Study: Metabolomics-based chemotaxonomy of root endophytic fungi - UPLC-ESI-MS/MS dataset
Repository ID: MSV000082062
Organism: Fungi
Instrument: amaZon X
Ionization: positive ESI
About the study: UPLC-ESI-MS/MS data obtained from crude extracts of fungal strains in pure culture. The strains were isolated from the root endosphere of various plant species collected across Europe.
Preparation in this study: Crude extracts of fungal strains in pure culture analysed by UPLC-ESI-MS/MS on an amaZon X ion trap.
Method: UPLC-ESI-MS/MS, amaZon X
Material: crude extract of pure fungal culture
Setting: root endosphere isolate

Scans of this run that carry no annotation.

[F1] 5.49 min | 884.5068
[396.312(0.031); 412.398(0.038); 704.404(0.028); 738.337(0.050); 740.407(0.035); 849.454(0.026); 850.412(0.062); 852.406(0.035); 864.402(0.042); 866.449(1.000); 867.392(0.523); 868.389(0.073); 881.510(0.080); 882.445(0.323)]

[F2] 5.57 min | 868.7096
[380.371(0.025); 396.309(0.035); 397.382(0.030); 398.313(0.052); 399.316(0.027); 414.311(0.046); 415.339(0.027); 722.387(0.067); 723.386(0.071); 724.358(0.052); 850.451(1.000); 851.434(0.456); 852.450(0.097); 866.513(0.823)]

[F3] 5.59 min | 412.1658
[129.103(0.092); 162.097(0.157); 183.042(0.083); 249.109(0.103); 378.193(0.086); 384.203(0.096); 392.181(0.086); 392.436(0.084); 393.229(0.226); 394.206(0.486); 395.197(0.260); 396.322(0.258); 397.235(0.445); 410.255(1.000)]

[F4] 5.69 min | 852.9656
[398.342(0.215); 399.275(0.106); 706.389(1.000); 707.385(0.970); 708.385(0.354); 850.346(0.081)]

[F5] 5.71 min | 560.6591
[157.116(0.055); 173.146(0.046); 183.022(0.053); 197.084(0.059); 253.241(0.069); 295.334(0.080); 335.960(0.053); 367.409(0.115); 380.336(0.228); 381.286(0.302); 382.234(0.104); 386.334(0.078); 398.280(1.000); 399.318(0.481)]

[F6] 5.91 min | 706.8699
[398.330(0.485); 399.287(0.284); 400.325(0.046); 525.959(0.045); 560.332(1.000); 561.338(0.481); 562.324(0.157); 602.220(0.059); 673.317(0.065); 677.397(0.074); 680.053(0.044); 688.398(0.121); 690.298(0.081); 696.084(0.050)]

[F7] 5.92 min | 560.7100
[254.179(0.047); 339.198(0.059); 367.246(0.075); 380.374(0.198); 381.221(0.060); 398.325(1.000); 399.287(0.319); 457.110(0.069); 515.110(0.055); 541.243(0.140); 542.244(0.086); 543.032(0.052); 543.975(0.091); 544.147(0.051)]

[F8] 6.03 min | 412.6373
[185.105(0.128); 209.168(0.105); 260.235(0.063); 267.166(0.108); 353.019(0.083); 367.115(0.071); 393.104(0.122); 394.206(0.367); 395.306(0.180); 396.232(0.323); 397.257(0.240); 398.261(0.083); 399.037(0.307); 410.307(1.000)]

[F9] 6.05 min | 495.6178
[194.968(0.244); 195.165(0.169); 281.056(0.326); 311.041(0.248); 334.078(0.120); 399.073(0.166); 434.144(0.126); 436.081(0.115); 459.129(0.149); 476.075(0.253); 476.368(0.131); 477.109(1.000); 478.120(0.471); 479.007(0.158)]

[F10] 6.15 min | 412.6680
[126.106(0.111); 150.186(0.186); 173.128(0.238); 235.082(0.110); 267.053(0.250); 268.265(0.102); 340.277(0.134); 379.231(0.110); 384.240(0.083); 393.072(0.103); 394.300(0.264); 395.147(0.124); 397.285(1.000); 398.320(0.191)]

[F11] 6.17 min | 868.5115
[706.307(0.098); 707.346(0.114); 722.330(0.130); 723.417(0.127); 822.371(0.083); 823.456(0.075); 836.418(0.296); 837.258(0.126); 837.467(0.113); 850.379(0.512); 850.549(0.085); 851.382(0.289); 852.433(0.113); 866.529(1.000)]

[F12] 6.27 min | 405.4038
[139.057(0.176); 195.043(0.183); 217.114(0.242); 219.059(0.201); 231.096(1.000); 233.059(0.317); 243.046(0.306); 247.057(0.390); 257.021(0.171); 261.083(0.474); 269.087(0.186); 283.082(0.185); 297.071(0.191); 387.137(0.331)]

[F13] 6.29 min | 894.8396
[491.839(0.055); 722.117(0.043); 748.448(0.735); 749.456(1.000); 750.373(0.449); 834.478(0.054); 835.455(0.130); 851.193(0.047); 877.096(0.063); 892.279(0.064); 892.617(0.061)]

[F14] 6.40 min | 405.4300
[217.059(0.213); 219.146(0.105); 231.137(0.310); 233.100(0.147); 247.066(1.000); 248.124(0.140); 261.101(0.647); 262.043(0.134); 283.060(0.129); 287.128(0.116); 301.094(0.094); 329.107(0.100); 387.159(0.370); 388.159(0.093)]

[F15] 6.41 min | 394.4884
[145.063(0.260); 155.034(0.194); 161.122(0.166); 166.090(0.156); 171.060(0.174); 173.132(0.614); 183.083(0.153); 211.202(0.400); 267.164(1.000); 364.237(0.221); 378.269(0.444); 379.308(0.685); 380.236(0.180); 392.287(0.252)]

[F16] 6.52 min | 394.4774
[145.133(0.242); 150.173(0.454); 152.151(0.314); 164.099(0.594); 166.164(0.486); 167.133(0.235); 173.073(0.470); 237.084(0.257); 267.160(0.243); 350.238(0.282); 376.221(0.275); 379.268(1.000); 380.236(0.458); 381.260(0.433)]

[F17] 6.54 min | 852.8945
[398.337(0.329); 399.364(0.244); 419.260(0.049); 706.413(0.849); 707.393(1.000); 707.929(0.045); 708.383(0.447); 831.860(0.058); 841.589(0.076); 850.580(0.199); 850.898(0.055)]

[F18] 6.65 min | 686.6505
[380.271(0.100); 381.332(0.063); 586.345(1.000); 587.301(0.410); 588.354(0.089); 669.180(0.033)]

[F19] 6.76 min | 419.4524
[217.094(0.261); 219.079(0.195); 231.078(1.000); 232.054(0.199); 243.075(0.262); 245.088(0.190); 247.090(0.505); 257.094(0.210); 261.067(0.483); 297.076(0.256); 299.057(0.186); 315.126(0.232); 343.208(0.262); 401.115(0.241)]

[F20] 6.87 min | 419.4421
[139.042(0.033); 191.042(0.024); 195.042(0.038); 217.109(0.041); 231.095(0.105); 245.089(0.026); 247.122(0.067); 261.071(1.000); 262.075(0.148); 287.065(0.045); 315.104(0.041); 343.203(0.053); 383.205(0.024); 401.149(0.048)]

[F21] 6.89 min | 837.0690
[261.095(0.291); 343.094(0.059); 401.169(0.087); 417.197(0.046); 418.502(0.045); 419.194(1.000); 679.013(0.185); 679.245(0.108); 743.300(0.049); 761.214(0.070); 772.107(0.061); 783.366(0.050); 818.202(0.048); 819.258(0.084)]

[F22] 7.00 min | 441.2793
[176.034(0.178); 239.043(0.186); 241.041(0.512); 270.054(0.737); 271.078(0.277); 297.078(0.191); 309.084(0.190); 363.148(0.212); 397.052(0.187); 405.184(0.430); 421.241(0.794); 422.217(0.584); 423.219(1.000); 424.207(0.383)]

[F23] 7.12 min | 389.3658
[139.066(0.160); 147.119(0.120); 167.062(0.113); 193.039(0.135); 221.051(0.267); 223.129(0.142); 231.157(0.108); 241.121(0.100); 255.075(0.119); 283.133(0.709); 301.093(1.000); 302.127(0.167); 371.152(0.109); 372.176(0.102)]

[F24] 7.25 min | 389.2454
[223.032(0.341); 229.140(0.463); 245.130(0.337); 283.130(0.869); 289.101(0.305); 301.151(1.000); 341.206(0.305); 342.188(0.308); 344.081(0.316); 347.171(0.346); 370.177(0.705); 371.171(0.806); 372.177(0.365); 373.185(0.514)]

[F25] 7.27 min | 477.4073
[205.079(0.952); 217.069(0.394); 223.080(0.275); 233.086(0.403); 235.080(0.764); 247.063(0.272); 263.061(0.422); 293.084(1.000); 315.083(0.320); 341.109(0.476); 381.126(0.363); 399.126(0.369); 417.145(0.323); 459.212(0.437)]

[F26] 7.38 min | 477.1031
[205.077(0.193); 235.132(0.163); 247.111(0.120); 263.092(0.221); 293.065(0.485); 378.227(0.869); 379.253(0.137); 381.105(0.114); 399.187(0.143); 441.177(0.160); 457.313(1.000); 458.261(0.318); 459.230(0.322); 460.190(0.136)]

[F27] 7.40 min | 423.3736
[265.108(0.157); 283.130(0.252); 311.083(0.307); 324.261(0.167); 325.205(0.175); 335.145(0.152); 353.218(0.140); 387.277(0.161); 393.227(0.181); 395.228(0.151); 404.172(0.316); 405.230(1.000); 406.263(0.378); 407.246(0.216)]

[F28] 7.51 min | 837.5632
[357.152(0.085); 419.202(0.651); 420.184(0.098); 665.258(0.461); 666.217(0.183); 679.217(1.000); 680.199(0.404); 705.255(0.075); 719.213(0.073); 743.180(0.126); 761.206(0.414); 762.218(0.141); 783.196(0.068); 819.196(0.099)]

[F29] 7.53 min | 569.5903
[406.322(0.152); 407.254(0.539); 408.219(0.119); 409.287(1.000); 447.200(0.084); 469.208(0.096); 505.098(0.100); 506.081(0.080); 522.109(0.133); 524.098(0.102); 550.284(0.331); 551.179(0.313); 552.194(0.383); 553.270(0.224)]

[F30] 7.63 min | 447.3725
[169.071(0.082); 187.098(0.066); 231.088(0.176); 247.104(0.083); 248.110(0.051); 259.059(0.108); 261.075(1.000); 262.098(0.157); 325.137(0.064); 343.109(0.077); 351.091(0.105); 369.124(0.095); 387.152(0.180); 429.095(0.131)]

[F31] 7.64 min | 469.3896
[239.007(0.137); 241.096(0.056); 270.030(0.155); 271.062(0.104); 283.120(0.079); 285.032(0.088); 299.031(0.682); 300.044(0.112); 391.097(0.089); 407.330(0.092); 409.100(1.000); 410.047(0.149); 425.289(0.121); 453.275(0.210)]

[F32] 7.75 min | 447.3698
[141.149(0.487); 183.144(0.420); 201.124(0.234); 217.097(1.000); 233.103(0.333); 243.110(0.194); 245.081(0.192); 247.088(0.495); 261.126(0.360); 313.126(0.200); 351.121(0.390); 369.143(0.376); 427.249(0.342); 429.151(0.398)]

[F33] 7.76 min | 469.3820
[225.031(0.088); 226.992(0.080); 255.043(0.081); 256.044(0.365); 257.093(0.094); 285.049(0.634); 286.070(0.083); 299.052(0.091); 391.137(0.097); 409.124(1.000); 410.143(0.160); 450.199(0.096); 452.206(0.122); 453.207(0.099)]

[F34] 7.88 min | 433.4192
[195.045(0.240); 224.048(0.321); 275.095(0.591); 372.032(0.184); 386.107(0.258); 390.978(0.236); 392.095(0.185); 397.231(0.297); 402.979(0.304); 414.214(0.804); 415.261(1.000); 416.154(0.570); 417.240(0.478); 418.048(0.391)]

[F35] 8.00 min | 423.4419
[223.101(0.215); 277.157(0.281); 295.079(0.802); 296.140(0.309); 351.085(0.662); 352.098(0.116); 369.143(1.000); 401.246(0.147); 403.192(0.343); 404.171(0.346); 405.198(0.203); 406.124(0.108); 407.333(0.100); 415.366(0.096)]

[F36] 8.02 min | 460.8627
[229.110(0.074); 231.118(0.174); 247.080(0.199); 259.108(0.146); 261.098(0.242); 277.096(0.581); 287.119(0.126); 341.135(0.129); 343.119(0.549); 344.147(0.121); 365.145(0.093); 383.176(0.239); 401.149(1.000); 402.124(0.178)]

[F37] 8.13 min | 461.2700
[141.176(0.185); 183.107(0.127); 201.078(0.097); 231.091(0.297); 247.084(0.127); 261.101(1.000); 262.088(0.120); 277.099(0.076); 325.091(0.106); 327.111(0.090); 343.130(0.073); 365.153(0.090); 383.161(0.173); 443.127(0.135)]

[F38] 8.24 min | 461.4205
[141.123(0.275); 183.085(0.219); 231.103(1.000); 247.088(0.282); 259.086(0.191); 261.083(0.643); 269.031(0.136); 277.056(0.145); 281.066(0.137); 325.100(0.197); 343.071(0.156); 365.097(0.180); 383.154(0.248); 443.181(0.242)]

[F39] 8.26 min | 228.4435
[121.017(0.042); 123.074(0.783); 181.020(0.119); 182.834(0.269); 185.010(0.573); 186.893(0.061); 191.190(1.000); 199.129(0.355); 208.832(0.108); 211.167(0.030); 225.959(0.109)]

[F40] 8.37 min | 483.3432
[200.177(0.128); 239.078(0.185); 241.111(0.145); 270.042(0.145); 299.048(0.743); 300.078(0.119); 405.189(0.110); 423.136(1.000); 424.129(0.232); 463.196(0.208); 464.294(0.182); 465.144(0.139); 466.275(0.215); 467.234(0.077)]

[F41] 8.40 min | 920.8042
[483.225(0.250); 484.141(0.199); 499.140(0.482); 500.132(0.591); 501.111(0.331); 859.309(0.196); 860.413(0.199); 871.955(0.229); 873.156(0.365); 900.101(0.368); 901.212(0.400); 902.215(0.352); 918.294(1.000); 919.291(0.365)]

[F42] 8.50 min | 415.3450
[119.112(1.000); 120.112(0.057); 127.116(0.085); 133.098(0.196); 134.087(0.030); 157.116(0.033); 247.029(0.081); 277.079(0.174); 278.995(0.043); 279.195(0.043); 295.063(0.482); 383.154(0.030); 397.207(0.117); 398.181(0.043)]

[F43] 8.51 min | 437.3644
[255.208(0.095); 273.116(0.113); 303.055(1.000); 304.127(0.226); 317.211(0.079); 359.334(0.089); 392.109(0.078); 401.246(0.153); 407.091(0.101); 410.473(0.083); 418.254(0.253); 419.226(0.423); 420.277(0.233); 421.218(0.258)]

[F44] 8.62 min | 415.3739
[119.135(1.000); 120.120(0.107); 127.067(0.118); 133.091(0.172); 151.036(0.083); 217.088(0.088); 247.050(0.082); 271.239(0.085); 277.065(0.200); 295.054(0.337); 396.192(0.075); 397.159(0.358); 398.201(0.126); 406.330(0.128)]

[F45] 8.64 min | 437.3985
[173.082(0.178); 303.129(0.914); 311.110(0.192); 317.245(0.209); 346.036(0.285); 378.350(0.208); 392.186(0.207); 393.255(0.302); 407.173(0.243); 408.188(0.201); 418.258(0.498); 419.244(1.000); 420.050(0.332); 421.233(0.915)]

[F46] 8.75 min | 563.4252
[465.148(0.210); 486.236(0.054); 490.991(0.153); 491.203(0.112); 492.103(0.122); 517.175(0.064); 518.322(0.133); 519.222(1.000); 520.223(0.346); 544.117(0.099); 544.298(0.074); 545.978(0.134); 546.262(0.127); 547.259(0.171)]

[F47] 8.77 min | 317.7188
[120.109(0.083); 252.244(0.036); 264.244(0.036); 265.257(0.084); 270.269(0.043); 272.314(0.041); 282.282(0.621); 283.246(0.072); 300.273(1.000); 301.251(0.114)]

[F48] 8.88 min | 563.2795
[300.051(0.097); 426.106(0.089); 465.174(0.086); 491.094(0.344); 517.095(0.160); 518.185(0.082); 519.175(1.000); 520.248(0.184); 527.114(0.096); 544.214(0.592); 545.234(0.444); 546.274(0.299); 547.299(0.115); 561.266(0.106)]

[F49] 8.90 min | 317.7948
[109.126(0.091); 192.230(0.079); 216.985(0.210); 235.034(0.079); 265.330(0.113); 270.103(0.072); 271.074(0.060); 272.314(0.061); 282.241(0.960); 283.305(0.131); 298.213(0.137); 299.202(0.177); 300.248(1.000); 301.310(0.055)]

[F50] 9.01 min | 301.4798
[199.107(0.059); 201.169(0.109); 212.147(0.055); 227.087(0.509); 228.137(0.360); 240.134(0.347); 241.096(0.104); 255.166(0.230); 256.162(0.194); 257.172(0.080); 258.157(0.408); 282.033(0.076); 283.144(1.000); 284.071(0.122)]

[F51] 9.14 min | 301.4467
[171.077(0.282); 201.125(0.173); 227.147(0.817); 228.163(0.319); 241.058(0.232); 255.169(0.570); 257.152(0.209); 258.270(0.192); 259.073(0.235); 282.055(0.322); 282.340(1.000); 283.104(0.929); 284.094(0.401); 285.008(0.463)]

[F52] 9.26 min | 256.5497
[114.053(0.390); 160.147(0.206); 167.146(0.167); 171.177(0.267); 185.147(0.221); 186.084(0.311); 191.147(0.549); 209.958(0.167); 214.895(0.408); 215.866(0.263); 217.022(0.429); 221.116(0.418); 227.209(0.433); 237.152(1.000)]

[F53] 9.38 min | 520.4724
[184.069(1.000); 185.082(0.059); 502.296(0.856); 503.252(0.222); 504.293(0.022)]

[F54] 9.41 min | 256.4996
[156.960(0.145); 157.160(0.163); 159.022(0.113); 171.058(0.180); 173.214(0.111); 185.154(0.271); 199.129(0.122); 215.147(0.114); 219.184(0.402); 220.247(0.287); 227.111(0.168); 237.189(1.000); 239.163(0.294); 246.116(0.152)]

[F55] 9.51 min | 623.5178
[369.093(0.593); 370.067(0.111); 423.172(0.986); 424.140(0.310); 441.169(0.131); 477.183(0.655); 478.250(0.130); 495.190(0.809); 496.227(0.164); 551.152(1.000); 552.125(0.235); 569.134(0.848); 570.206(0.313); 605.123(0.134)]

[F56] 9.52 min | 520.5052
[184.054(0.859); 185.055(0.035); 365.271(0.021); 426.254(0.023); 475.283(0.033); 501.217(0.034); 502.269(1.000); 503.267(0.330); 504.269(0.057)]

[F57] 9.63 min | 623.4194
[349.103(1.000); 369.142(0.436); 419.152(0.690); 423.171(0.635); 469.158(0.699); 477.210(0.348); 495.198(0.301); 551.178(0.462); 576.100(0.447); 586.219(0.233); 604.205(0.677); 605.195(0.709); 606.267(0.587); 621.357(0.751)]

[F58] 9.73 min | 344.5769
[102.136(0.475); 120.126(1.000); 121.085(0.047); 282.302(0.076); 300.292(0.591); 300.787(0.040); 301.290(0.166); 325.281(0.023); 326.231(0.038)]

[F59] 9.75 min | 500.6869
[154.192(0.030); 171.111(0.047); 244.131(0.104); 356.286(0.021); 454.279(0.027); 455.342(0.032); 465.367(0.027); 481.328(0.071); 482.337(1.000); 483.316(0.528); 484.307(0.086)]

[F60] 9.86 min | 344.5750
[120.118(1.000); 121.122(0.115); 163.148(0.196); 244.898(0.570); 281.975(0.102); 296.054(0.087); 297.171(0.090); 300.358(0.809); 301.308(0.165); 307.279(0.096); 324.951(0.096); 325.192(0.102); 327.172(0.195); 334.115(0.082)]

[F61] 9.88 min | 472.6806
[198.127(0.256); 216.127(1.000); 217.116(0.181); 282.302(0.040); 300.235(0.114); 313.276(0.064); 425.365(0.047); 436.441(0.034); 438.286(0.031); 453.265(0.108); 454.356(0.562); 455.327(0.199); 456.427(0.068); 457.220(0.657)]

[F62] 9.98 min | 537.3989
[171.051(0.098); 199.074(0.323); 200.144(0.141); 243.134(0.128); 271.134(0.277); 287.118(0.475); 303.115(0.137); 317.315(0.124); 331.132(0.133); 425.195(1.000); 426.187(0.095); 465.174(0.162); 466.222(0.107); 518.418(0.155)]

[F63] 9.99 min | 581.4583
[199.034(0.194); 215.122(0.181); 243.047(0.356); 271.145(0.170); 314.217(0.238); 331.135(0.496); 347.106(0.297); 375.132(0.295); 469.143(1.000); 470.198(0.327); 509.182(0.260); 510.318(0.236); 563.175(0.175); 565.241(0.187)]

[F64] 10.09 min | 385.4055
[159.153(0.084); 161.124(0.117); 203.093(0.085); 251.204(0.078); 275.165(0.311); 277.181(0.213); 293.163(0.185); 311.163(0.108); 325.168(0.307); 329.193(0.265); 330.172(0.083); 339.258(0.085); 367.224(1.000); 368.249(0.321)]

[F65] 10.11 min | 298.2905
[127.116(0.163); 139.126(0.163); 180.014(0.605); 218.116(0.165); 237.147(0.142); 261.272(0.302); 270.209(0.158); 276.769(0.346); 278.185(0.924); 279.191(0.876); 280.084(1.000); 280.927(0.254); 281.213(0.209); 296.358(0.316)]

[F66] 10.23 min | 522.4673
[184.069(0.226); 301.097(0.023); 504.313(1.000); 505.292(0.293); 506.304(0.045)]

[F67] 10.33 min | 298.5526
[100.084(0.212); 180.078(0.340); 225.022(0.138); 251.178(0.212); 255.301(0.153); 262.995(0.308); 266.022(0.291); 269.183(0.525); 271.178(0.176); 279.097(0.472); 279.816(0.585); 280.089(0.361); 280.804(0.120); 296.275(1.000)]

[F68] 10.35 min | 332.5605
[189.082(0.049); 197.173(0.031); 215.116(0.045); 240.275(1.000); 241.279(0.168); 243.187(0.044); 253.157(0.135); 254.160(0.035); 257.136(0.036); 271.149(0.350); 272.210(0.117); 275.148(0.068); 313.180(0.132); 314.172(0.062)]

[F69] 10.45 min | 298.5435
[180.111(0.175); 241.047(0.155); 253.147(0.521); 279.866(1.000)]

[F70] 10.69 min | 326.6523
[159.178(0.021); 184.193(0.041); 186.235(1.000); 187.189(0.151); 296.334(0.383); 297.333(0.097)]

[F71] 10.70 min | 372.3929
[120.152(0.621); 175.144(0.101); 228.093(0.086); 283.289(0.141); 310.303(0.088); 325.277(0.124); 326.333(0.101); 328.362(1.000); 329.356(0.295); 346.269(0.155); 353.188(0.173); 354.330(0.127); 355.267(0.080); 356.254(0.734)]

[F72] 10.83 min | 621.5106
[242.109(0.029); 289.143(0.026); 307.090(1.000); 308.054(0.107); 309.103(0.035); 365.129(0.155); 366.226(0.032); 459.238(0.037); 575.342(0.048); 576.194(0.045); 602.191(0.041); 603.300(0.194); 604.323(0.081); 605.297(0.054)]

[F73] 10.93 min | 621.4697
[297.839(0.178); 307.156(0.427); 495.395(0.134); 580.104(0.141); 585.345(1.000); 586.322(0.412); 587.303(0.114); 602.201(0.329); 603.264(0.542); 603.992(0.147); 604.362(0.374); 605.267(0.315); 619.267(0.153); 619.485(0.129)]

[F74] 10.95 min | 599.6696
[301.069(0.102); 327.220(0.082); 344.211(0.189); 415.172(0.311); 540.248(0.107); 557.375(0.092); 563.335(0.108); 564.353(0.100); 580.348(0.792); 581.330(1.000); 582.299(0.635); 582.927(0.136); 583.308(0.752); 584.327(0.093)]

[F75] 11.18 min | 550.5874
[236.071(1.000); 237.076(0.150); 238.064(0.179); 294.104(0.226); 380.306(0.521); 381.360(0.141); 439.392(0.772); 440.436(0.210); 451.190(0.327); 531.262(0.366); 532.191(0.293); 533.287(0.445); 534.258(0.263); 543.203(0.161)]

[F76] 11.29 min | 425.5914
[254.166(0.050); 255.192(0.054); 281.188(0.061); 283.114(0.036); 295.167(0.039); 301.139(0.043); 365.123(0.114); 366.210(0.042); 379.276(0.126); 380.238(0.051); 397.256(0.036); 407.244(1.000); 408.237(0.294); 409.270(0.073)]

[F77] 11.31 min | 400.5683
[255.145(0.041); 283.295(0.035); 296.323(0.131); 311.277(1.000); 312.313(0.123); 315.099(0.096); 316.127(0.039); 327.103(0.043); 353.254(0.038); 363.274(0.042); 365.360(0.029); 381.244(0.300); 382.352(0.415); 383.273(0.089)]

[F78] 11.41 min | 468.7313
[311.288(0.289); 312.360(0.099); 328.301(0.091); 368.333(1.000); 369.341(0.245); 370.366(0.044)]

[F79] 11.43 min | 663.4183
[481.160(0.215); 543.322(0.400); 544.328(0.267); 551.281(0.906); 552.349(0.372); 607.284(1.000); 608.297(0.594); 616.276(0.175); 619.513(0.178); 643.451(0.158); 644.307(0.301); 645.388(0.367); 646.381(0.218); 647.272(0.244)]

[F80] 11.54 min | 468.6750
[283.190(0.060); 311.272(0.267); 312.262(0.129); 313.365(0.095); 327.348(0.137); 328.357(0.091); 368.333(1.000); 369.302(0.297); 423.225(0.182); 424.220(0.124); 449.287(0.131); 450.264(0.093); 451.306(0.163); 452.270(0.088)]

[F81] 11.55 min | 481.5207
[240.255(0.065); 241.266(0.087); 283.128(1.000); 284.173(0.081); 353.177(0.090); 370.319(0.057); 421.381(0.062); 445.249(0.086); 463.273(0.508); 464.344(0.283); 464.842(0.181); 465.252(0.971); 466.254(0.257); 479.428(0.077)]

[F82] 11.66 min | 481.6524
[240.173(0.093); 283.148(0.537); 355.199(0.147); 356.175(0.082); 380.220(0.081); 423.123(0.077); 462.052(0.118); 462.327(0.101); 463.315(0.506); 464.048(0.104); 464.315(0.235); 464.512(0.076); 465.253(1.000); 466.279(0.198)]

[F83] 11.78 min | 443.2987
[186.118(0.116); 232.178(0.131); 282.085(0.150); 362.028(0.142); 395.294(0.183); 396.287(0.123); 397.246(0.116); 405.275(0.208); 407.327(0.218); 408.239(0.125); 423.295(0.613); 424.353(0.883); 425.326(1.000); 426.379(0.797)]

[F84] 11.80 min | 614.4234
[356.224(0.943); 357.265(0.350); 415.202(0.517); 451.318(0.661); 452.306(0.187); 579.210(0.175); 586.454(0.283); 594.523(0.500); 595.277(0.978); 596.311(0.949); 597.330(1.000); 598.264(0.313); 604.357(0.237); 612.343(0.260)]

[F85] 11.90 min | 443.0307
[186.203(1.000); 187.206(0.135); 265.227(0.025); 282.236(0.138); 283.124(0.025); 300.278(0.376); 301.265(0.087); 303.154(0.042); 405.208(0.022); 413.413(0.028); 423.281(0.349); 424.332(0.183); 425.324(0.151); 426.281(0.042)]

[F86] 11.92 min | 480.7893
[283.145(0.726); 363.213(0.566); 379.254(1.000); 380.321(0.495); 437.234(0.316); 458.685(0.391); 461.284(0.371); 462.370(0.957); 464.423(0.604); 465.259(0.588); 476.785(0.503); 476.963(0.278); 478.723(0.471); 479.206(0.433)]

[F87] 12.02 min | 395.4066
[241.187(0.118); 251.147(0.259); 253.179(0.102); 269.209(0.440); 271.223(0.092); 293.222(0.347); 294.218(0.102); 307.252(0.199); 311.226(0.995); 312.200(0.154); 325.220(0.105); 376.226(0.090); 377.270(1.000); 378.248(0.281)]

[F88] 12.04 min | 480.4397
[283.149(0.358); 373.175(0.224); 404.294(0.376); 405.243(0.267); 441.284(0.274); 459.328(0.253); 461.343(0.871); 462.342(0.445); 463.250(1.000); 471.214(0.430); 475.487(0.256); 476.558(0.353); 478.294(0.426); 478.693(0.423)]

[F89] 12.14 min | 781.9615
[322.248(0.061); 424.321(0.080); 437.215(0.054); 464.326(0.062); 465.291(0.052); 466.306(0.062); 481.309(1.000); 482.335(0.543); 483.348(0.100); 734.153(0.051); 762.464(0.050); 763.487(0.079); 764.376(0.090); 779.508(0.909)]

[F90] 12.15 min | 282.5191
[121.092(0.054); 135.119(0.096); 149.171(0.127); 156.175(0.040); 163.144(0.110); 170.146(0.057); 177.141(0.039); 184.130(0.049); 191.246(0.067); 198.159(0.057); 247.210(1.000); 248.170(0.152); 265.240(0.758); 266.259(0.174)]

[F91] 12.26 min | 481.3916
[228.128(0.147); 283.183(0.044); 310.022(0.031); 355.194(1.000); 356.206(0.220); 389.167(0.031); 407.118(0.049); 409.200(0.047); 461.257(0.071); 462.294(0.055); 463.210(0.069); 464.290(0.046); 465.253(0.057); 479.254(0.036)]
